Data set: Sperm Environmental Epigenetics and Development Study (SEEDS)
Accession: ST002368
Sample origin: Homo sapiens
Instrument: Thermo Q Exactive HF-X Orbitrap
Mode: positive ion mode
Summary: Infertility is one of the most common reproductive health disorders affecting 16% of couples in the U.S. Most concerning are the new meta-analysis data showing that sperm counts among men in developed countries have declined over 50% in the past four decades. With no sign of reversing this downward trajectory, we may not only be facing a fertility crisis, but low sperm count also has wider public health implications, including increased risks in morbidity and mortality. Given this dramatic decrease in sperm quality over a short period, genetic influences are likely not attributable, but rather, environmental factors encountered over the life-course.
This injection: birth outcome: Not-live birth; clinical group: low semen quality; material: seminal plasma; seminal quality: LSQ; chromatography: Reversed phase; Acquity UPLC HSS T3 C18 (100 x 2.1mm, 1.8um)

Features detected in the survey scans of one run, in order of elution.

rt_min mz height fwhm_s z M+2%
6.31 567.328 5.4e6 6 - -
6.31 268.178 1.9e6 9 - -
6.34 583.297 2.3e7 5 2 -
6.34 652.602 2.2e7 5 2 -
6.34 770.889 5.0e6 5 3 -
6.34 770.722 3.5e6 5 3 -
6.34 500.781 1.8e6 6 - -
6.34 135.044 8.5e5 21 - -
6.34 477.296 7.4e5 6 - -
6.36 522.684 1.0e7 5 - -
6.36 773.225 4.5e6 5 - -
6.36 621.576 4.2e6 5 - -
6.36 773.392 2.9e6 6 - -
6.36 773.560 2.3e6 8 - -
6.36 927.870 1.8e6 9 - -
6.36 927.469 1.7e6 8 - -
6.36 772.891 1.1e6 6 - -
6.36 622.327 1.1e6 9 - -
6.36 928.071 1.0e6 8 - -
6.39 481.523 7.3e6 5 - -
6.39 481.774 6.7e6 5 - -
6.42 245.186 1.9e7 5 - -
6.42 298.189 1.6e7 5 - -
6.42 290.173 4.2e6 6 - -
6.42 506.287 2.3e6 6 - -
6.42 927.669 1.4e6 8 - -
6.42 209.079 1.2e6 11 - -
6.42 164.980 9.3e5 118 - -
6.44 342.172 1.1e7 9 2 -
6.44 511.489 6.2e6 6 2 -
6.44 511.740 5.3e6 11 - -
6.44 486.277 3.8e6 8 - -
6.44 171.099 3.5e6 16 - -
6.44 486.026 3.3e6 8 2 -
6.44 317.676 2.2e6 8 - -
6.44 681.984 1.9e6 8 - -
6.44 512.243 1.2e6 11 - -
6.44 203.223 9.8e5 67 - -
6.47 282.157 6.6e6 6 - -
6.47 273.152 5.2e6 6 - -
